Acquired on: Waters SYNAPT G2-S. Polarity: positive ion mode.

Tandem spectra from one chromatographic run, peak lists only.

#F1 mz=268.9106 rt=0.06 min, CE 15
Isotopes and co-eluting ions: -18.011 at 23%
104.1373 / 423, 109.0833 / 397, 121.9822 / 479, 141.9194 / 315, 148.9251 / 807, 151.9826 / 410, 164.9408 / 397, 171.2180 / 561, 174.9140 / 506, 178.9091 / 315, 180.9205 / 397, 182.9384 / 459, 182.9441 / 384, 196.8104 / 534, 210.8733 / 342, 210.8839 / 698, 211.9107 / 534, 214.2268 / 903, 228.8967 / 452, 238.2215 / 356, 243.9737 / 999, 249.2341 / 616

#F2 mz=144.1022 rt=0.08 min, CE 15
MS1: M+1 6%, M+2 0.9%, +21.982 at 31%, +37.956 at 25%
102.0565 / 351, 114.4426 / 230, 121.2760 / 285, 129.9919 / 154, 144.1004 / 999

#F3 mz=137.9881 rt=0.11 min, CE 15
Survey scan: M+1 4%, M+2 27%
102.1501 / 484, 106.5260 / 543, 108.4749 / 999, 112.5551 / 969, 121.9409 / 575, 129.0620 / 454

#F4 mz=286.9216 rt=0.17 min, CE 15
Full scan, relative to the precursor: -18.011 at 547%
119.0051 / 44, 125.0970 / 39, 140.9379 / 42, 143.9651 / 54, 150.9149 / 48, 185.9268 / 35, 188.1510 / 43, 192.8705 / 125, 193.8690 / 41, 205.8675 / 47, 209.8723 / 999, 210.8730 / 85, 210.8824 / 123, 211.7612 / 43, 221.8653 / 46, 227.8854 / 196, 227.9020 / 50, 228.8820 / 33, 247.8875 / 54, 251.9018 / 42, 268.9130 / 59, 272.7112 / 44

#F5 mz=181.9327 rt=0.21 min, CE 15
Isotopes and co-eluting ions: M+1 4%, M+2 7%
159.4438 / 999, 177.2807 / 904

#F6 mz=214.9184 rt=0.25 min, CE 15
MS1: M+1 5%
100.9329 / 219, 110.9778 / 999, 116.8931 / 256, 118.9233 / 256, 120.9971 / 500, 132.9049 / 597, 132.9832 / 244, 133.9046 / 198, 133.9097 / 387, 145.8880 / 231, 150.8371 / 353, 151.0667 / 292, 156.8549 / 254, 160.0793 / 231, 172.0785 / 305, 179.2182 / 292, 187.1361 / 219, 194.0073 / 244, 203.1429 / 195, 204.0162 / 256, 204.1066 / 203, 208.9402 / 280

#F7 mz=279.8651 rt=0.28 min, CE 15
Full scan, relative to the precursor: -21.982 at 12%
110.0992 / 161, 120.9538 / 190, 131.9316 / 137, 149.0254 / 136, 157.1034 / 119, 169.0843 / 118, 173.0462 / 140, 173.0517 / 117, 182.8783 / 203, 183.0349 / 101, 200.9249 / 143, 201.0476 / 999, 202.0507 / 197, 204.8660 / 173, 209.8762 / 95, 210.8724 / 119, 215.8878 / 143, 230.8252 / 322, 238.8582 / 101, 240.8809 / 113, 244.8216 / 226, 245.8670 / 101

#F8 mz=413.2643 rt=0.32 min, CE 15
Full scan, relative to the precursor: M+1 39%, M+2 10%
134.9582 / 329, 136.9709 / 397, 153.8615 / 465, 171.8607 / 424, 205.1739 / 999, 213.9211 / 616, 219.8377 / 657, 244.7970 / 409, 249.0502 / 301, 266.8296 / 301, 274.7520 / 383, 295.9350 / 342, 296.7433 / 424, 300.0144 / 602, 303.7794 / 329, 303.8057 / 493, 311.1289 / 766, 329.7937 / 397, 348.7442 / 821, 395.7667 / 356, 399.3707 / 370, 413.2602 / 972

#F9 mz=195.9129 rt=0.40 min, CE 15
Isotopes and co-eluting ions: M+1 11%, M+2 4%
118.9229 / 339, 120.9530 / 999, 123.8700 / 470, 133.9105 / 288, 133.9196 / 542, 136.9335 / 948, 138.9640 / 830, 157.9616 / 390, 180.9751 / 322

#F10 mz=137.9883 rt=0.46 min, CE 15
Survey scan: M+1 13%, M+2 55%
109.5576 / 999

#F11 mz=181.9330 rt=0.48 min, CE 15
100.9318 / 400, 124.0493 / 999, 139.9861 / 480, 155.0589 / 457, 166.0458 / 742, 168.0679 / 714

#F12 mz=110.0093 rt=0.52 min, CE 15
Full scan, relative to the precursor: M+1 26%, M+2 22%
101.0028 / 999, 108.4228 / 999

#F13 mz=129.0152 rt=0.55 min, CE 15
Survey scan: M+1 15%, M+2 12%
111.0094 / 999

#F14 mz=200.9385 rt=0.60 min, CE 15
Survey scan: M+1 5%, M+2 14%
143.9296 / 999, 146.0819 / 312, 177.0365 / 484, 198.9542 / 250

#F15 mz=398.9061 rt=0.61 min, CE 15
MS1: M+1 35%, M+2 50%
118.9990 / 132, 164.9214 / 87, 178.8937 / 72, 180.8931 / 544, 180.8985 / 117, 180.9053 / 145, 196.8690 / 999, 196.8792 / 295, 198.8665 / 145, 202.8874 / 217, 212.8421 / 92, 218.8638 / 65, 220.8593 / 102, 233.1835 / 95, 280.0674 / 102, 284.1012 / 70, 300.8387 / 103, 332.7886 / 137, 336.7792 / 79, 338.7954 / 122, 360.7957 / 67, 385.0334 / 524

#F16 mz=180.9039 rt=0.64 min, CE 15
100.1154 / 404, 101.0404 / 999, 102.0059 / 404, 102.9429 / 489, 103.9582 / 765, 108.1065 / 723, 112.9163 / 553, 113.9301 / 404, 119.9268 / 425, 120.8746 / 638, 134.1653 / 617, 136.9311 / 420, 138.0408 / 482, 138.8478 / 574, 142.8477 / 765, 144.8372 / 701, 149.9962 / 468, 151.9961 / 829, 160.0407 / 531, 168.9815 / 510, 174.9519 / 595, 176.8504 / 553

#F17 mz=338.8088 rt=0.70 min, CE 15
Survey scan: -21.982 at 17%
104.0871 / 84, 106.1417 / 258, 112.8918 / 132, 162.0680 / 126, 164.9171 / 252, 166.0836 / 999, 166.0873 / 300, 175.0297 / 144, 176.0408 / 114, 180.9064 / 486, 184.8893 / 90, 186.9144 / 114, 196.8768 / 90, 198.0542 / 108, 230.9348 / 114, 236.8306 / 119, 239.1437 / 180, 270.0400 / 180, 284.9435 / 108, 310.0378 / 264

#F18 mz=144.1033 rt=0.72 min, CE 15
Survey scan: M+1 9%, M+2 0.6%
102.0556 / 17, 144.1028 / 999

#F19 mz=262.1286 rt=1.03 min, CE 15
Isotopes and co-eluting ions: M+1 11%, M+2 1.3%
114.0669 / 659, 115.9681 / 238, 117.0536 / 142, 119.0494 / 534, 120.0518 / 138, 123.0455 / 185, 126.0910 / 127, 133.9931 / 115, 136.0732 / 209, 136.0784 / 999, 144.0069 / 150, 144.1017 / 238, 145.1055 / 108, 148.0425 / 111, 153.0410 / 123, 174.0108 / 104, 215.1378 / 211, 216.0284 / 130, 216.1409 / 142, 219.0907 / 104, 227.0676 / 100, 262.1299 / 246

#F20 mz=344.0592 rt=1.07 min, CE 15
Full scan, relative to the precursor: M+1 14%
127.0605 / 200, 136.0393 / 185, 136.9313 / 820, 147.0629 / 300, 147.9945 / 185, 148.1542 / 207, 150.0921 / 999, 153.0244 / 193, 160.0140 / 342, 167.0755 / 207, 169.0075 / 214, 169.9892 / 243, 170.0433 / 264, 178.0833 / 293, 181.9484 / 235, 196.9740 / 214, 198.0756 / 200, 215.0194 / 185, 225.0673 / 221, 239.0690 / 193, 260.9698 / 207, 284.9139 / 193

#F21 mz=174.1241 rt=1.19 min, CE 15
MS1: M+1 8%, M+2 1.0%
102.0272 / 53, 110.9776 / 129, 118.9223 / 146, 126.9069 / 96, 130.0665 / 56, 130.0979 / 56, 133.0446 / 106, 133.1334 / 136, 135.0906 / 89, 138.1087 / 73, 138.1523 / 53, 139.1212 / 60, 141.0327 / 103, 142.0233 / 83, 145.8567 / 86, 148.1835 / 79, 154.9419 / 86, 158.9546 / 109, 168.0281 / 66, 168.1824 / 73, 170.9059 / 119, 174.1249 / 999

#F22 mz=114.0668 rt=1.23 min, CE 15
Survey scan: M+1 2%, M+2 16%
114.0673 / 999

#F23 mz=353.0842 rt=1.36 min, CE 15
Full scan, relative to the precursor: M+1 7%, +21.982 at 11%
123.0440 / 187, 124.0494 / 190, 127.0523 / 112, 128.9477 / 112, 136.0754 / 191, 141.0194 / 89, 150.0295 / 124, 178.0862 / 164, 181.0731 / 999, 182.0851 / 127, 185.0356 / 147, 190.0185 / 104, 200.0404 / 107, 204.9815 / 118, 208.9537 / 95, 209.0276 / 202, 216.0244 / 138, 219.0811 / 98, 225.9983 / 92, 233.1018 / 104, 247.0364 / 121, 274.0069 / 95

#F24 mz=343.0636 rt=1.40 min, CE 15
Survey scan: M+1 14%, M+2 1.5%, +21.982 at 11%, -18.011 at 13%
123.0238 / 493, 137.9901 / 505, 141.0137 / 421, 152.0155 / 579, 152.0558 / 999, 154.1198 / 518, 155.0024 / 636, 160.8994 / 530, 165.0241 / 493, 168.0630 / 409, 169.0899 / 361, 181.0592 / 433, 185.0135 / 361, 194.0119 / 614, 200.9845 / 650, 207.0581 / 433, 224.0452 / 470, 238.9998 / 493, 259.9695 / 349, 321.9857 / 349, 334.1859 / 638, 343.0679 / 554

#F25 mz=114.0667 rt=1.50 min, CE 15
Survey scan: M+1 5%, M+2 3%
114.0693 / 999, 114.2751 / 899

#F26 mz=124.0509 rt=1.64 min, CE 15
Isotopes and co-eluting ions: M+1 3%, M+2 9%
123.0686 / 766, 124.0815 / 999

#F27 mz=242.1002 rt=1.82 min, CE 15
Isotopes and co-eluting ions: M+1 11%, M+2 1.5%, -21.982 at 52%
108.0571 / 487, 109.0789 / 487, 110.0370 / 500, 116.0483 / 658, 117.9392 / 877, 119.0623 / 707, 125.0587 / 877, 126.1032 / 609, 134.0818 / 548, 144.0452 / 524, 149.0487 / 487, 164.0638 / 487, 168.0836 / 707, 179.0573 / 938, 180.0647 / 500, 181.0956 / 597, 187.0256 / 609, 206.0941 / 573, 225.0437 / 536, 227.0929 / 670, 231.0920 / 695, 242.0996 / 999

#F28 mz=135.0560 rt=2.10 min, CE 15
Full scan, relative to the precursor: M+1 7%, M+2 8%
106.0665 / 781, 109.0265 / 568, 116.0483 / 711, 121.0116 / 675, 121.0620 / 497, 124.0641 / 711, 135.0559 / 999

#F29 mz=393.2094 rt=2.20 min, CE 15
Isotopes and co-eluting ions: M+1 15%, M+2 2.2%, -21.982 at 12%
393.2093 / 999

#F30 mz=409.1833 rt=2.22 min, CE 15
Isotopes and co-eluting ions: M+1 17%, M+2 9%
216.1006 / 35, 233.9600 / 46, 234.1140 / 47, 236.0935 / 42, 237.0730 / 71, 349.1830 / 114, 350.1858 / 999, 351.1889 / 496, 352.1950 / 48, 401.3737 / 33, 409.1808 / 295

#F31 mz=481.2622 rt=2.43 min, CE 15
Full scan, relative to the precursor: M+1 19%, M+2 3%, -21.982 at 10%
481.2625 / 999, 481.3536 / 5

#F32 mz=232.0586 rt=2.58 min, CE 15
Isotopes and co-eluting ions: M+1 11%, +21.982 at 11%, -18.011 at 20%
105.0045 / 404, 105.0694 / 432, 109.1015 / 526, 111.0790 / 459, 117.9441 / 419, 130.0705 / 675, 131.0502 / 486, 141.0380 / 472, 141.0706 / 554, 145.0787 / 405, 145.1047 / 554, 147.9150 / 497, 149.9906 / 459, 151.0208 / 432, 152.0579 / 698, 174.8564 / 432, 175.0086 / 459, 176.0578 / 702, 178.0895 / 648, 196.1719 / 999, 217.0941 / 756, 223.0619 / 419

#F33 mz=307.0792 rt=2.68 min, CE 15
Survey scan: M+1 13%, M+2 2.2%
105.0717 / 32, 115.0241 / 32, 131.1196 / 34, 137.8199 / 47, 147.0128 / 490, 147.9836 / 999, 148.0161 / 58, 148.9880 / 49, 150.0919 / 34, 155.1544 / 38, 163.0072 / 918, 164.0103 / 80, 165.0234 / 107, 165.9936 / 51, 166.0334 / 30, 181.0150 / 33, 226.9691 / 214, 248.0412 / 46, 274.9403 / 47

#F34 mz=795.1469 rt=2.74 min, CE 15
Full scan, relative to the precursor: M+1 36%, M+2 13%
142.9390 / 225, 181.0539 / 241, 184.0337 / 366, 232.9848 / 869, 232.9917 / 825, 233.9931 / 251, 247.0215 / 266, 263.0538 / 533, 341.0941 / 225, 377.1028 / 733, 379.0977 / 225, 428.0298 / 250, 442.9867 / 441, 462.9476 / 275, 497.0676 / 333, 569.3139 / 999, 570.3231 / 691, 587.0975 / 500, 593.1254 / 316, 607.1624 / 233, 608.6546 / 400, 609.0962 / 308

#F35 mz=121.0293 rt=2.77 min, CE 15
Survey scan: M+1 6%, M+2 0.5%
100.0008 / 6, 101.9201 / 7, 106.9702 / 11, 109.0080 / 12, 110.8828 / 10, 111.8814 / 7, 119.1121 / 15, 121.0289 / 999

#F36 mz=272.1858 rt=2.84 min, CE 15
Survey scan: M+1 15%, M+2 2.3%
105.0023 / 500, 130.9797 / 850, 144.0440 / 393, 147.9844 / 712, 151.0791 / 330, 152.0659 / 468, 152.9111 / 521, 153.0308 / 999, 157.9924 / 617, 160.9904 / 733, 163.0071 / 946, 163.0630 / 361, 164.0177 / 330, 167.0331 / 361, 190.0152 / 370, 190.0195 / 445, 199.0336 / 362, 214.1803 / 425, 228.1550 / 478, 232.9875 / 680, 235.0303 / 554, 264.0338 / 521

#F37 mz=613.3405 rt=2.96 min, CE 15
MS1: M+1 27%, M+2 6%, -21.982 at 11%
613.3406 / 999

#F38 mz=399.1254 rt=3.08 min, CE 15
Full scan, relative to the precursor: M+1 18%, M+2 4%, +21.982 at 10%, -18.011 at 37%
105.0009 / 366, 107.0500 / 298, 121.0646 / 298, 155.0346 / 584, 166.1184 / 374, 179.9945 / 315, 193.0893 / 272, 197.1386 / 315, 207.0708 / 999, 222.1465 / 570, 223.0599 / 340, 223.0651 / 420, 224.0664 / 332, 225.0642 / 298, 227.1072 / 510, 227.1476 / 442, 228.0513 / 425, 259.1013 / 340, 293.0730 / 391, 322.0903 / 298, 339.0033 / 385, 340.7948 / 366

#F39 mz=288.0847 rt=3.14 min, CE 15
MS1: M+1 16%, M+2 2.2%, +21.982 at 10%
117.0344 / 387, 130.0650 / 660, 132.9984 / 328, 143.0873 / 500, 144.9977 / 379, 145.0270 / 354, 145.0641 / 314, 162.0544 / 322, 169.0803 / 330, 170.9773 / 451, 186.0773 / 999, 191.0684 / 298, 191.0975 / 354, 201.9941 / 411, 202.9748 / 387, 209.8735 / 290, 212.1119 / 346, 229.0990 / 926, 230.1053 / 387, 244.1198 / 354, 263.1075 / 459, 274.1081 / 758

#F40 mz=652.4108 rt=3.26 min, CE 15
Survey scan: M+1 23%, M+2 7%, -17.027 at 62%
166.0853 / 335, 204.0634 / 999, 249.0775 / 293, 256.2255 / 377, 281.1240 / 452, 300.1578 / 485, 300.2155 / 519, 314.9090 / 318, 319.0397 / 360, 331.1673 / 452, 356.0004 / 477, 403.8997 / 276, 410.0386 / 276, 416.9656 / 310, 469.6850 / 402, 476.1772 / 261, 524.0187 / 293, 583.6446 / 360, 604.6223 / 276, 635.3861 / 686, 639.2674 / 343, 652.4125 / 435

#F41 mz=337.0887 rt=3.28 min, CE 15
125.0249 / 999, 128.0233 / 234, 136.0690 / 185, 147.0453 / 450, 151.9775 / 234, 164.0695 / 204, 175.0404 / 537, 176.0390 / 179, 188.0943 / 228, 196.1989 / 173, 196.9885 / 185, 199.0436 / 183, 205.0070 / 278, 207.0114 / 179, 214.9778 / 197, 237.9183 / 191, 237.9621 / 197, 247.0798 / 265, 257.1359 / 265, 259.1006 / 409, 277.0695 / 193, 299.1767 / 204

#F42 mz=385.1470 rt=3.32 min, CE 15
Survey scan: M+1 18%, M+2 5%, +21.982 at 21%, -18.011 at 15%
107.0840 / 542, 148.1108 / 714, 183.0474 / 528, 183.0923 / 485, 193.1119 / 999, 194.0841 / 457, 201.9422 / 785, 206.2260 / 485, 211.1303 / 554, 234.1344 / 471, 256.7191 / 457, 284.0847 / 457, 291.0021 / 557, 299.1615 / 471, 327.0711 / 628, 358.0865 / 457, 358.1866 / 714, 360.0876 / 457, 366.0434 / 485, 366.2659 / 599, 369.0684 / 728, 385.1434 / 657

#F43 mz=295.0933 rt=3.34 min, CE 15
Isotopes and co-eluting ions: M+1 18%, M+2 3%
105.0704 / 999, 126.9714 / 895, 130.0767 / 714, 132.9049 / 636, 135.0447 / 558, 136.9679 / 571, 140.9180 / 558, 142.9520 / 467, 148.9210 / 506, 168.9253 / 441, 173.0711 / 506, 186.0538 / 519, 189.0613 / 428, 189.0902 / 868, 205.0516 / 493, 212.0821 / 459, 215.8715 / 545, 219.0351 / 726, 235.0987 / 688, 236.0573 / 714, 267.0963 / 605, 280.2043 / 558

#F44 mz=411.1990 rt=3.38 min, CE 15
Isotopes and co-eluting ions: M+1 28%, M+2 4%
105.0682 / 200, 155.9339 / 177, 157.0301 / 191, 159.8203 / 248, 179.1070 / 222, 193.0822 / 189, 200.0280 / 182, 213.7816 / 239, 217.0092 / 222, 220.2245 / 253, 225.0522 / 306, 226.0459 / 182, 226.8116 / 182, 233.8280 / 186, 235.1672 / 999, 242.0715 / 301, 275.0513 / 205, 297.0984 / 288, 325.3869 / 204, 330.0689 / 186, 330.8848 / 381, 331.1501 / 217

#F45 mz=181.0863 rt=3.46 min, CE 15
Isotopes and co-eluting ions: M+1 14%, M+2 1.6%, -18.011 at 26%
100.9571 / 666, 108.0542 / 969, 111.0458 / 696, 112.0749 / 636, 115.0537 / 636, 117.0022 / 939, 117.0698 / 443, 120.0804 / 628, 123.0795 / 424, 124.0452 / 757, 125.0216 / 454, 125.0598 / 454, 127.0547 / 999, 140.9292 / 696, 149.0049 / 636, 155.0508 / 454, 156.0832 / 848, 164.0103 / 575

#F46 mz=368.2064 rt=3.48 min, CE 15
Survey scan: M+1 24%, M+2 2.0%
109.1042 / 500, 141.0680 / 515, 148.0824 / 450, 149.0050 / 437, 187.0435 / 484, 187.9352 / 421, 188.0450 / 624, 190.9804 / 453, 190.9989 / 421, 193.1118 / 593, 193.1399 / 702, 195.0405 / 531, 228.0357 / 484, 241.1126 / 515, 253.0450 / 453, 270.0247 / 546, 285.0093 / 453, 285.9561 / 468, 289.0831 / 999, 291.0900 / 421, 313.0565 / 421, 314.0771 / 500

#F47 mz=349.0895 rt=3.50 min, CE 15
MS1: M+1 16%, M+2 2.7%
115.1102 / 191, 131.0870 / 430, 139.0950 / 234, 177.1389 / 229, 182.0319 / 276, 183.0383 / 229, 198.8519 / 234, 199.0188 / 234, 210.0208 / 186, 218.0447 / 186, 219.0467 / 276, 232.8517 / 202, 235.9754 / 999, 243.0430 / 229, 265.2380 / 186, 285.9604 / 197, 300.6762 / 213, 307.1057 / 308, 309.0023 / 229, 311.1494 / 186, 311.6840 / 250, 324.0131 / 420

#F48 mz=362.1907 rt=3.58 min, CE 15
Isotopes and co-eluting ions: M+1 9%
107.0890 / 999, 108.0792 / 610, 114.9690 / 660, 130.0705 / 593, 131.0507 / 813, 143.8662 / 576, 181.0544 / 617, 182.9762 / 660, 193.9509 / 643, 202.0225 / 709, 209.9427 / 830, 217.0929 / 610, 220.0065 / 610, 221.0912 / 593, 241.0462 / 626, 241.0781 / 677, 267.0956 / 711, 277.1503 / 626, 279.0068 / 626, 352.3457 / 643, 362.1853 / 894, 362.1920 / 918

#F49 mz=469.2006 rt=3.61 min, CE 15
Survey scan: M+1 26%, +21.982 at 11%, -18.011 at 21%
110.0970 / 136, 145.9988 / 161, 155.1242 / 140, 185.9315 / 182, 221.0291 / 149, 237.9608 / 239, 238.8865 / 140, 261.9869 / 161, 285.0500 / 208, 291.0743 / 140, 292.1602 / 140, 294.1799 / 264, 295.1866 / 999, 296.1909 / 151, 321.0961 / 145, 329.9165 / 248, 335.1605 / 351, 340.8802 / 161, 353.8767 / 190, 365.0159 / 173, 397.1037 / 161, 469.2030 / 272

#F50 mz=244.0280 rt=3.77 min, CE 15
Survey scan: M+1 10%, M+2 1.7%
104.9462 / 518, 105.9499 / 400, 106.8917 / 559, 109.0360 / 493, 129.0108 / 386, 132.0451 / 453, 149.9071 / 506, 150.8129 / 573, 158.0047 / 653, 159.7973 / 452, 168.9279 / 400, 172.0452 / 999, 173.0855 / 413, 179.0412 / 466, 184.9837 / 533, 200.0397 / 386, 204.0600 / 519, 209.1665 / 493, 214.0987 / 440, 222.9659 / 400, 230.0751 / 493, 241.2874 / 400

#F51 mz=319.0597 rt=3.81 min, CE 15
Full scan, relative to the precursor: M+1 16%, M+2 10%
122.0981 / 823, 132.9986 / 999, 144.9944 / 699, 154.9486 / 519, 163.9570 / 500, 169.0899 / 519, 177.0741 / 496, 180.0995 / 672, 181.0912 / 672, 186.0127 / 577, 192.9586 / 903, 199.0082 / 519, 204.0412 / 519, 214.0731 / 730, 215.0807 / 711, 216.1022 / 500, 219.0067 / 576, 237.1163 / 519, 245.1197 / 538, 271.9637 / 922, 284.9774 / 788, 304.1238 / 864

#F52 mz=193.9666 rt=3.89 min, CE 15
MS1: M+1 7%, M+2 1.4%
105.0694 / 310, 106.0667 / 359, 111.9693 / 359, 113.9641 / 859, 120.0810 / 874, 121.0308 / 375, 122.0821 / 843, 134.0589 / 312, 140.0606 / 297, 148.0796 / 437, 153.0723 / 234, 165.0713 / 999, 177.1091 / 437

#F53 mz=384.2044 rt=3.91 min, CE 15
132.9578 / 222, 180.1004 / 379, 180.2147 / 260, 190.8499 / 149, 202.1293 / 295, 216.9269 / 142, 223.9874 / 149, 233.2521 / 199, 243.9942 / 145, 244.2537 / 176, 289.1040 / 260, 294.7569 / 188, 297.3599 / 149, 301.3257 / 180, 313.9490 / 149, 319.9088 / 172, 320.9742 / 161, 322.6985 / 145, 324.0069 / 230, 365.1451 / 145, 380.7558 / 184, 384.2065 / 999

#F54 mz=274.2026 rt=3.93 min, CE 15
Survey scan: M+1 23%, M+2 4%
105.0343 / 999, 105.0730 / 268, 109.9820 / 341, 112.9688 / 392, 131.1069 / 671, 149.9779 / 671, 150.9163 / 547, 150.9765 / 291, 151.0362 / 403, 174.9489 / 289, 188.1077 / 289, 191.0567 / 444, 192.9590 / 671, 195.9106 / 392, 196.0050 / 299, 199.0984 / 279, 202.0243 / 382, 206.8731 / 310, 207.0326 / 403, 220.1209 / 289, 228.9318 / 495, 232.0553 / 299

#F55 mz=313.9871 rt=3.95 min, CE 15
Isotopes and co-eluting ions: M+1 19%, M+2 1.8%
105.0347 / 999, 106.0376 / 268, 129.0724 / 357, 132.0864 / 268, 160.9942 / 437, 186.0010 / 446, 192.8782 / 347, 198.9873 / 367, 203.0367 / 318, 208.9371 / 258, 212.0463 / 248, 216.9973 / 308, 228.8255 / 397, 231.9826 / 387, 235.8689 / 347, 254.0401 / 397, 264.0118 / 318, 272.9512 / 347, 274.1466 / 645, 277.0017 / 377, 291.0894 / 298, 293.1252 / 248

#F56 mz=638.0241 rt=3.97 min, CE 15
127.0868 / 434, 145.0611 / 548, 186.0887 / 542, 214.0827 / 782, 218.0021 / 400, 232.0920 / 491, 285.1562 / 591, 313.1508 / 696, 327.2031 / 445, 337.2281 / 468, 338.1456 / 417, 341.9716 / 485, 355.1716 / 405, 467.4411 / 457, 486.3070 / 679, 543.3262 / 936, 544.3217 / 654, 600.3137 / 518, 605.4929 / 428, 613.3691 / 999, 633.3208 / 588, 638.0160 / 462

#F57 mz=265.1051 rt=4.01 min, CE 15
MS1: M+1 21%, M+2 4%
129.0703 / 754, 132.9057 / 717, 134.9113 / 528, 135.0444 / 717, 147.0463 / 999, 147.0522 / 463, 149.0628 / 562, 149.9056 / 641, 151.9193 / 717, 155.0870 / 528, 156.8928 / 885, 158.9255 / 471, 160.0257 / 905, 171.9238 / 453, 182.0560 / 845, 189.0881 / 831, 189.0931 / 923, 190.0776 / 490, 191.0346 / 471, 195.0819 / 528, 226.9270 / 510, 228.0691 / 566

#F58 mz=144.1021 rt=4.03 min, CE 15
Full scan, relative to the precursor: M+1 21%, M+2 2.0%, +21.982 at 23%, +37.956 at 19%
102.0138 / 606, 103.0559 / 336, 105.0688 / 271, 118.0752 / 162, 126.0490 / 249, 127.0549 / 615, 128.0520 / 152, 130.0772 / 444, 144.1013 / 999

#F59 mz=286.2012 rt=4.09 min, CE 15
109.8980 / 185, 114.9598 / 242, 114.9846 / 175, 124.9887 / 324, 131.0875 / 357, 135.0115 / 334, 144.1016 / 247, 151.0052 / 330, 153.0213 / 480, 156.9820 / 319, 165.0209 / 350, 172.0370 / 272, 179.0381 / 298, 198.0329 / 292, 209.0482 / 726, 209.0532 / 337, 209.8740 / 999, 227.0641 / 298, 241.1938 / 267, 242.1949 / 231, 269.1898 / 221, 272.2527 / 185

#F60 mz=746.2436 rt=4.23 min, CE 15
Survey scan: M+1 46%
135.1185 / 416, 139.9577 / 239, 206.0407 / 265, 224.0515 / 370, 266.0603 / 872, 267.0695 / 506, 278.0581 / 225, 279.0698 / 747, 284.0729 / 354, 285.0791 / 246, 292.0765 / 618, 310.0872 / 671, 315.1300 / 295, 326.0784 / 270, 349.3077 / 218, 364.1663 / 214, 399.0566 / 220, 400.0824 / 411, 401.0903 / 999, 403.0849 / 332, 403.0952 / 310, 576.1078 / 256

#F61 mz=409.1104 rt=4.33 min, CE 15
102.0755 / 373, 126.0786 / 394, 129.0148 / 454, 133.1720 / 373, 201.8552 / 636, 214.2024 / 383, 233.0812 / 666, 233.1519 / 999, 234.1533 / 737, 235.1449 / 504, 235.1692 / 394, 270.0037 / 474, 325.0740 / 565, 326.8036 / 383, 327.1974 / 383, 350.0103 / 535, 373.0522 / 706, 375.7861 / 454, 377.8078 / 414, 385.7871 / 454, 396.6832 / 444, 399.9014 / 474

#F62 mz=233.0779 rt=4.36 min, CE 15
105.0713 / 168, 118.9216 / 106, 123.9988 / 121, 130.0654 / 182, 130.0795 / 159, 132.0571 / 117, 132.9054 / 999, 133.9095 / 121, 137.0640 / 177, 137.9633 / 107, 141.0736 / 112, 145.0626 / 145, 145.0779 / 322, 149.9097 / 350, 150.9152 / 362, 168.9296 / 126, 173.9297 / 145, 184.0573 / 135, 189.8707 / 201, 202.0104 / 126, 203.0711 / 117, 215.1456 / 182

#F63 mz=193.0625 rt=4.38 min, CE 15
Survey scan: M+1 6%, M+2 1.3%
109.0644 / 509, 114.9489 / 470, 126.0372 / 588, 128.0618 / 568, 128.1259 / 490, 130.0649 / 392, 134.8797 / 470, 149.9712 / 666, 151.0582 / 490, 151.0841 / 685, 152.0086 / 411, 152.0582 / 431, 160.0376 / 450, 163.0765 / 646, 163.9978 / 999, 165.0716 / 470, 168.8909 / 448, 174.9052 / 509, 179.1317 / 431, 182.0177 / 548, 182.0333 / 646, 190.0625 / 411
